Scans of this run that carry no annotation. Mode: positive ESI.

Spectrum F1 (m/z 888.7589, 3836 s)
589.5651 999
843.8214 832
601.6135 754
829.6726 691
587.5297 473
591.5964 472
871.9030 313
575.5491 261
573.5786 246
563.4465 240
853.8324 216
870.9355 214
615.5654 210
617.6525 193
825.8895 154
590.4883 119
561.6430 104
705.7933 100
843.0215 83
703.7406 81
828.8225 78
603.6027 74
633.5500 72
616.5994 68
577.6612 59
632.5907 55
588.6395 51
747.6381 50
830.8464 50
549.6023 49
547.5110 45
801.7504 41
574.6371 40

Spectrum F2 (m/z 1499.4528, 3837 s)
900.5872 999
876.6317 729
873.7205 709
875.6047 516
897.6154 434
874.5481 348
899.6260 337
898.6230 296
880.7197 264
602.5128 245
850.9232 215
896.8195 185
578.6396 176
1463.4969 162
625.6903 145
888.6593 142
599.7114 140
848.4766 122
924.7983 111
881.5618 101
904.6479 99
1439.5114 99
882.6371 93
1440.4972 89
665.7141 82
878.4885 80
627.6155 76
1481.1760 76
743.8091 74
947.8623 70
600.6610 57

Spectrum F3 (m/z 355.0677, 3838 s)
103.0563 999
175.0826 689
266.9818 607
337.2732 310
176.1044 118
338.2113 105
104.1259 90
284.9416 47
255.1634 40

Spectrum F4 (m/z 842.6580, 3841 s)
183.9908 999
657.6342 190
585.5123 105
824.8246 89
757.6600 83
586.5084 70
587.5786 64
783.7605 57
823.9678 52
784.7057 41
701.6670 41

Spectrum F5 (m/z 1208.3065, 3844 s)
430.1925 999
371.1443 782
447.2019 726
373.1672 705
1190.2676 677
429.3537 673
355.0795 584
1147.8010 446
1186.0088 445
431.2195 424
503.0977 380
267.0237 369
372.3676 364
1123.0702 360
1191.0117 346
1050.1694 326
988.1194 320
272.7573 292
973.1071 289
341.0312 262
329.0658 248
798.7198 222
282.0430 203
1189.2699 195
768.8434 185
630.4567 178
580.9765 166
1165.5564 164
269.0554 161
356.0488 151
432.0686 147
541.3761 144
1134.6379 138
1149.1458 135
600.5503 133
1121.4679 132

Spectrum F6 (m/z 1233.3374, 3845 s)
1215.1324 999
949.6979 880
429.1756 520
355.0333 470
1217.1632 411
340.9926 394
1173.2865 380
933.2949 374
874.8647 353
1115.7692 305
934.9835 266
366.2140 255
686.0276 239
990.7549 236
855.0443 216
445.9943 215
1187.8071 212
816.8323 211
341.6732 202
839.8048 202
1117.9556 201
558.4072 192
267.0933 179
445.3057 172
356.0635 172
324.9998 170
430.1559 165
282.3278 161
1049.8948 157
794.4524 157
1040.0176 156
846.8693 153
1197.9028 144
575.3969 141
896.9135 139
946.7997 138

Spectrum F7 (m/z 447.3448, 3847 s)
289.0758 999
141.0727 600
307.1401 313
99.0969 161
85.0987 155
148.9411 62
431.0507 59

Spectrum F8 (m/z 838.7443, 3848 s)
184.0724 999
146.9811 626
654.6099 506
655.6266 388
778.6022 222
655.5397 217
779.6170 204
633.5770 184
773.5380 113
761.5000 59
653.6072 55
238.1064 54
95.0853 40

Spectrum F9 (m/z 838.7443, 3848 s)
779.6370 999
778.6940 631
653.6073 347
791.6321 118
655.6296 109
780.6333 85
697.7191 80
761.6177 69
577.6100 67
551.5765 66
777.9413 54

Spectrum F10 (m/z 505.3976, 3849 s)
487.5359 999
283.0636 593
417.1021 353
281.1196 340
460.2756 304
447.1235 238
445.4653 220
459.4647 186
489.0840 176
488.4112 174
282.0409 135
486.8705 132
393.2499 96
431.4787 91
463.5184 85
469.5686 81
343.0767 79
416.0889 77
401.0674 76
342.0784 75
415.0190 71
403.3833 67
221.1504 64
301.0717 64
253.2235 64
363.3347 52
429.2777 51
333.2794 50
223.1706 49
136.0725 47
347.3954 47
470.5755 46
423.3788 45
319.1440 44
259.1825 44
357.3377 43

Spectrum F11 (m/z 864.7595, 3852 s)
184.0723 999
146.9811 593
317.2069 565
609.4448 416
682.5795 364
611.4630 254
660.5989 197
583.4274 172
585.4514 126
788.4882 113
185.0761 95
637.4711 85
293.2064 83
207.9990 80
291.1920 74
181.7812 71
593.3275 64
95.0853 63
587.7679 59
493.4896 57
634.5453 51
189.9131 51
356.0253 49
100.8947 48
418.2987 45

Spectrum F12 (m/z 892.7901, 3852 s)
184.0724 999
575.4999 58
317.2072 42

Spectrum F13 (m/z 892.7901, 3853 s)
575.5575 999
829.7981 960
573.5572 497
547.5313 368
549.5481 302
601.5560 134
577.5776 91
811.7806 86
874.8040 77
591.5434 56
611.5115 47
828.9565 45

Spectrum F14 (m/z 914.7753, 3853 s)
859.3656 999
146.9807 90
337.2328 86
783.3371 82
95.0853 78
657.5040 75
184.0723 74
335.2185 73
504.5134 59
658.5043 54
631.4886 52
93.0697 45
179.1423 43
747.2485 41
135.1158 41
100.1119 40

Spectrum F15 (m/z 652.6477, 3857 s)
634.6952 999
635.5283 64
607.5086 49

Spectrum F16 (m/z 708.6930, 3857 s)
495.2634 999
551.3255 440
439.2007 241
184.0722 156
607.3876 74
185.0759 47

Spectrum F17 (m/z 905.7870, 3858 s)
870.8060 999
842.8252 962
888.8192 953
823.7623 695
887.8435 630
632.5046 511
860.7140 497
606.6171 467
623.5286 312
604.5211 305
578.6011 281
605.5474 252
631.6163 249
577.5563 221
841.9005 211
603.5090 191
575.5422 162
886.9935 151
824.7821 144
764.7805 136
601.5928 133
614.6110 130
625.5966 126
869.7700 126
649.5325 119
845.8580 118
576.5810 117
602.4515 101
588.7438 83
867.7463 77
552.6401 76
648.5624 74
621.6096 71
551.5356 70
847.7812 68
774.7706 68

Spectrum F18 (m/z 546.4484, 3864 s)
447.3311 999
529.4657 529
528.6126 343
527.7552 177
490.5742 126
501.4195 107
276.2292 91
483.2786 80
488.3582 51
472.4178 46

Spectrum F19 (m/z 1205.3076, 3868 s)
355.1236 999
371.1369 641
430.2598 622
429.1843 565
373.1650 497
446.1754 390
326.2727 379
890.9159 298
372.2849 261
503.0268 255
281.0941 216
375.2888 177
416.1768 175
341.0539 159
661.8677 157
249.2633 142
413.1918 140
1188.1003 137
1158.6744 110
431.2031 107
934.6536 107
251.1284 105
356.3630 102
357.1796 97
400.0231 95
269.0237 93
1189.3948 91
445.2597 90
447.1722 88
505.3559 81
482.2413 80
955.7935 69
343.0575 67
327.0709 64
519.3124 56
359.0488 55

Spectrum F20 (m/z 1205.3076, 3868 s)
355.2363 999
429.1883 772
266.9987 750
446.2011 493
371.2043 455
445.2666 359
372.1163 343
430.1504 333
356.1430 331
325.1644 330
281.2209 309
341.0488 289
503.2174 229
1187.1078 221
1145.2072 186
1161.3164 184
1118.2982 165
766.6277 144
669.0456 136
504.2812 132
268.0580 115
975.9734 100
342.1162 99
1082.1354 74
326.0479 70
949.8423 67
1075.0526 65
1147.2810 62
911.0808 55
266.0730 51
269.0650 49
519.1715 48
562.1029 47
393.2112 43

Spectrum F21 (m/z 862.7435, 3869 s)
591.5630 999
589.5485 878
575.5884 628
563.5422 501
617.5903 249
549.5620 220
565.5529 191
547.5485 188
845.8040 187
577.5958 133
803.6881 62
845.0514 61
561.5854 61
817.8232 40

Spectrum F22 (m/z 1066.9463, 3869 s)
1049.0654 999
1011.5679 508
1049.7811 269
1031.0571 222
906.8295 215
836.9097 189
682.7626 177
1007.9286 174
1004.0397 140
1025.3933 136
990.9562 118
1006.9705 112
1033.6150 110
854.8807 101
984.7087 100
1005.0305 99
462.3323 98
836.2817 93
599.3492 93
918.8589 90
923.0195 89
955.4418 84
1010.1429 81
982.1689 80
799.7142 79
858.1122 77
823.7141 77
963.0000 75
825.3293 72
518.5006 72
810.6414 72
1023.8308 71
431.4124 69
1026.0481 67
459.2955 65
1032.0619 65

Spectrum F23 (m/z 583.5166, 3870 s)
285.2175 999
267.1559 440
565.5134 274
523.5465 240
327.3333 227
566.5718 97
338.3843 64
520.5072 64
564.8675 44
213.1847 43
337.3212 43
538.5457 43
267.8668 41

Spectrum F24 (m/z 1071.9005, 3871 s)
1053.9719 999
237.1320 670
1012.0680 564
417.3792 404
238.0638 328
786.5470 270
1055.2867 244
1014.8906 235
371.1009 210
445.3379 209
787.6495 208
817.7061 185
522.1448 184
883.9167 183
991.0358 172
861.1111 161
789.6669 149
814.7482 148
1028.8324 139
373.2377 138
897.8000 138
954.7849 131
592.7198 129
526.6138 120
1033.7334 118
842.8447 116
507.5789 111
704.6730 110
1045.0210 109
867.6948 104
739.7803 103
986.8627 101
905.1320 96
1012.6968 95
855.8463 95
885.9509 92

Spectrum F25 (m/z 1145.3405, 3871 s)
371.1352 999
355.0359 746
446.1632 597
429.0781 539
445.1439 517
340.9809 461
431.1278 418
356.0458 402
430.1404 357
372.1126 333
357.1318 329
373.0577 300
521.2189 281
447.1177 279
266.9792 275
281.0591 257
342.0722 234
342.9931 226
503.2426 221
519.4000 215
327.0406 147
504.4715 143
1128.2302 141
325.0081 135
268.0685 109
282.0910 107
1111.1486 103
1083.1591 101
520.0783 99
1129.1211 80
283.0671 75
325.8557 58
250.9747 53
268.9564 53
265.1136 52
1086.0243 50

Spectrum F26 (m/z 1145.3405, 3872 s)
371.1487 999
355.0882 918
445.1450 822
429.1501 789
340.9922 770
372.1383 726
446.1424 657
430.1650 529
266.9916 495
281.0188 488
356.1432 474
520.2312 356
325.0598 326
519.2239 293
503.4034 270
282.1072 220
1128.1094 164
342.0409 154
326.0195 122
250.9975 113
504.3177 104
823.8549 83
327.1682 80
1085.1285 80
577.2002 77
249.0517 75
816.4592 72
268.0143 71
1060.3082 70
800.4872 67
1067.9031 66
415.2833 66
1057.7512 66
1064.0785 57
1087.2773 57
940.8306 53

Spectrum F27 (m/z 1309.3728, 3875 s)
1261.4554 999
1260.3302 351
355.1967 178
429.2523 154
1013.1146 97
1244.8292 85
504.1212 68
876.7747 68
430.2055 63
918.9337 53
431.0737 51
889.3895 51
328.9780 44
1292.4193 40

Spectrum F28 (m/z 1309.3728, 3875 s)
1260.3993 999
1274.4955 849
563.4858 316
503.1646 312
341.2120 285
355.2098 207
459.5198 201
872.5583 190
1252.2450 181
1244.4958 160
504.2152 145
265.0906 127
742.6503 125
776.5503 122
911.8977 117
1247.1458 110
1258.4103 103
1199.2850 89
430.2215 84
446.5049 80
705.2415 78
817.6221 75
324.9613 70
282.0963 64
1259.0895 58
429.1792 48

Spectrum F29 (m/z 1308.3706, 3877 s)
1259.3738 999
355.1138 235
1273.3073 195
1258.7583 165
429.0303 148
503.1062 124
1258.0155 109
1243.3445 82
802.7865 79
591.6433 71
429.6578 62
1167.7061 62
707.5342 55
634.6875 55
795.4725 53
341.0190 52
1021.4468 49
811.7389 49
1265.2825 49
1275.7996 48
1291.5074 44
684.2535 43
281.0565 43
902.1454 42

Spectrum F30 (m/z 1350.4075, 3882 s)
1333.4391 999
1334.2080 846
551.2518 834
465.3915 535
492.1664 486
1096.2933 394
1229.8792 354
776.5868 318
816.6780 288
503.1561 288
747.2506 209
823.8641 199
1232.3641 158
890.7473 139
743.5017 127
1193.0574 121
850.6758 111
1315.3466 103
1293.5930 62

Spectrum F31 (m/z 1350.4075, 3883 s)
1331.9944 999
766.5272 441
1291.1605 382
704.4878 378
1216.6180 319
822.7736 312
1227.1265 281
785.8416 276
1097.9100 274
699.4410 273
1292.6257 257
1211.9741 248
745.2679 220
1252.1184 214
984.7739 210
720.4250 205
1333.3435 181
833.6389 162
494.5508 160
333.1748 159
1164.8579 147
429.7953 131
1304.2961 103
1125.4059 101
1262.4303 99
1176.1257 91
549.1396 89
341.0538 81
952.0979 63
1133.4053 60
1049.1581 41

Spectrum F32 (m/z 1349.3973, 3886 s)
1331.9121 999
1331.2018 431
722.2592 408
1188.0536 390
426.2695 349
983.8630 326
1024.8627 312
932.7231 261
1083.5696 251
1071.0475 241
1113.9578 220
993.5267 210
935.8567 185
989.9351 176
1292.2651 175
1186.0985 172
1165.1516 156
1034.6334 155
791.9578 150
655.8793 138
1166.2269 135
980.9745 134
1076.2943 127
606.6711 122
1179.2847 120
988.6920 103
1289.2191 90
733.6700 88
1265.3965 85
623.3279 84
1272.6027 80
1291.1282 76
938.5078 74
917.9922 74
1064.7858 65
1191.1248 56

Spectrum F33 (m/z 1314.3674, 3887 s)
1265.4763 999
1277.0712 883
355.1505 846
560.5451 810
349.1646 754
791.2991 578
358.3058 563
432.2854 494
835.6168 456
1000.3047 456
578.2255 447
1040.0847 446

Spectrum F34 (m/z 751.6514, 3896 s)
627.6658 999
733.6688 644
706.6820 533
649.7037 387
365.3690 329
608.6549 311
364.3361 292
552.6470 276
391.3351 216
734.7598 202
667.6948 191
184.0898 187
390.2665 182
695.7213 165
610.5511 154
611.6619 151
387.4561 126
691.8066 118
628.6553 107
626.6793 106
619.6523 102
506.5035 89
524.6195 84
551.7279 82
578.5140 80
605.7120 78
692.6643 78
478.4948 76
693.8068 75
481.4500 72
593.7412 71
453.5452 70
523.5823 68
670.7852 68
708.5870 68
678.0833 66

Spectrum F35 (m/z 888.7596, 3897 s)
617.5773 999
589.5789 907
871.8364 598
591.5497 586
575.5852 535
615.5712 288
601.6002 259
573.5786 236
843.7329 145
577.6359 64
587.5628 64
853.8540 58
871.0421 51

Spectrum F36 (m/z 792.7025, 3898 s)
651.6013 999
184.0192 471
607.6658 372
774.9830 165
185.0320 99
774.1144 91
606.6685 90
749.7131 80
762.6791 72
549.6573 67
605.6864 55
668.7917 49
733.7382 48
729.9084 47
732.6136 45

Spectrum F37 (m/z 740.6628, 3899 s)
681.5303 999
599.6371 908
722.8158 399
695.5990 341
440.3961 278
723.7272 227
441.3923 219
439.4493 194
607.6113 190
625.6466 168
294.3181 142
551.4874 135
577.6509 118
722.0648 116
438.3907 107
697.5416 104
550.6401 104
459.4266 99
680.8221 95
569.4731 91
606.6677 90
465.3352 87
487.4488 84
597.4854 80
682.5254 80
578.6868 67
266.2924 65
616.7124 64
605.5570 64
623.6648 57
442.3525 54
713.2106 54
704.6024 51
437.4931 50
647.5879 50
461.5269 48

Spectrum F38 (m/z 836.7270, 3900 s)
654.6131 999
778.6047 325
146.9811 142

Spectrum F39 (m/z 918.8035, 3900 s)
184.0722 999
100.1117 206
317.2055 136
636.4602 122
102.0796 51
151.0579 48
318.2162 44
124.9988 43
275.7928 42
791.8735 41
699.9837 41
376.2330 40
688.2613 40

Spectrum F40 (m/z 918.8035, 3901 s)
855.8254 999
573.5482 167
599.5881 152
900.8428 149
601.5715 146
575.5950 145
577.5823 61
603.6917 53
837.8965 47
591.5481 40

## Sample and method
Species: Mus musculus
Instrument: LTQ Orbitrap Velos Pro
Study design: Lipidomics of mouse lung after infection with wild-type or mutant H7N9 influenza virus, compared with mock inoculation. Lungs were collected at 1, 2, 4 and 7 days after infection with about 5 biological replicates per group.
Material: lung
Time: 2 days
Method: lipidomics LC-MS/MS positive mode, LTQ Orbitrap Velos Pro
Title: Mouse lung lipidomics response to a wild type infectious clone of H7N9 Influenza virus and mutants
